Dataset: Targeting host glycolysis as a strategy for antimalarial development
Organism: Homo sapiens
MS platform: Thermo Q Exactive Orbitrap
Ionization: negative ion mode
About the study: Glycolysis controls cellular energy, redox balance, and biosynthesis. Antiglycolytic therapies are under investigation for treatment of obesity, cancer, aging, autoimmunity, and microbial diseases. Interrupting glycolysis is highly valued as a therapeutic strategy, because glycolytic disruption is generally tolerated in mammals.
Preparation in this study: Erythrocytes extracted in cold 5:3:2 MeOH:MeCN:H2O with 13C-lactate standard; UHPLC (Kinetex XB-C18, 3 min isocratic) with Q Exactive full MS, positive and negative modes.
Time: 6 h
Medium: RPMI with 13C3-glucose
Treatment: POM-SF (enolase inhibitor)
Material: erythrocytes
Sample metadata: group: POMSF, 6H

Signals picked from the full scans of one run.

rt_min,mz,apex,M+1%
1.87,175.995,9.0e3,-
1.88,199.133,9.9e3,-
1.91,98.023,6.4e5,-
1.91,72.991,3.9e5,-
1.91,83.022,2.0e4,-
1.91,118.931,1.0e4,-
1.91,162.102,9.0e3,-
1.96,60.016,1.3e6,-
1.96,209.056,1.0e4,-
1.99,85.003,7.8e5,-
1.99,136.050,8.5e4,-
1.99,148.050,4.1e4,-
1.99,60.018,2.4e4,-
2.00,137.045,1.2e4,-
2.01,190.053,1.1e4,-
2.04,83.023,1.1e6,-
2.04,75.007,7.2e5,-
2.05,60.015,1.4e6,-
2.05,180.049,8.6e3,-
2.08,102.062,9.9e3,-
2.08,115.029,9.6e3,-
2.09,237.973,1.2e4,-
2.09,183.101,9.9e3,-
2.15,505.987,8.9e3,-
2.16,184.984,1.1e4,-
2.17,85.003,7.8e5,-
2.17,98.023,6.7e5,-
2.17,72.991,4.2e5,-
2.17,96.007,1.9e5,-
2.17,91.028,9.2e4,-
2.17,170.027,8.8e3,-
2.17,147.040,8.7e3,-
2.19,68.012,1.4e6,-
2.19,83.023,1.2e6,-
2.19,75.007,7.3e5,-
2.19,92.024,2.4e5,-
2.19,74.023,2.3e5,-
2.19,100.002,1.6e5,-
2.19,152.045,5.8e4,-
2.19,97.028,1.1e4,-
2.19,239.103,1.0e4,-
2.19,137.053,9.7e3,-
2.20,147.967,9.9e3,-
2.23,60.016,1.6e6,-
2.23,68.012,1.2e6,-
2.27,136.050,8.4e4,-
2.27,148.050,4.3e4,-
2.28,83.023,1.1e6,-
2.28,75.007,7.1e5,-
2.28,68.011,1.0e4,-
2.28,204.063,9.0e3,-
2.29,72.991,4.2e5,-
2.29,74.023,2.2e5,-
2.32,91.028,9.4e4,-
2.32,136.050,8.9e4,-
2.33,68.012,1.2e6,-
2.33,60.016,1.2e6,-
2.33,85.003,7.6e5,-
2.36,60.015,1.3e6,-
2.36,68.012,1.3e6,-
2.40,136.050,8.5e4,-
2.40,91.028,8.4e4,-
2.43,60.015,1.4e6,-
2.43,68.012,1.3e6,-
2.44,74.023,2.2e5,-
2.44,148.050,3.7e4,-
2.45,68.012,1.3e6,-
2.45,164.070,8.4e5,9
2.45,85.003,7.7e5,-
2.45,75.007,7.4e5,-
2.45,147.044,3.7e4,-
2.45,246.074,1.6e4,-
2.47,214.071,1.0e4,-
2.48,96.007,1.8e5,-
2.48,196.060,1.2e4,-
2.49,98.023,6.6e5,-
2.52,83.023,9.9e5,-
2.53,68.012,1.3e6,-
2.53,60.015,1.3e6,-
2.57,98.023,6.2e5,-
2.57,72.991,4.0e5,-
2.60,60.015,1.2e6,-
2.62,212.978,1.1e4,-
2.64,60.015,1.3e6,1
2.64,127.997,9.0e3,-
2.64,175.995,8.9e3,-
2.65,68.012,1.3e6,-
2.67,91.028,9.0e4,-
2.68,237.973,1.0e4,-
2.68,124.998,9.3e3,-
2.69,68.012,1.3e6,-
2.69,74.023,2.3e5,-
2.72,60.015,1.4e6,-
2.72,240.081,8.9e3,-
2.73,134.023,8.5e3,-
2.76,75.007,7.2e5,-
2.76,98.023,6.8e5,-
2.76,136.050,9.0e4,-
2.87,83.023,1.2e6,-
2.88,85.003,8.2e5,-
2.88,98.023,7.0e5,-
2.88,74.023,2.3e5,-
2.88,91.028,9.9e4,-
2.89,68.012,1.4e6,-
2.93,91.028,1.0e5,-
2.93,136.050,8.9e4,-
2.95,75.007,7.4e5,-
2.98,60.016,1.2e6,-
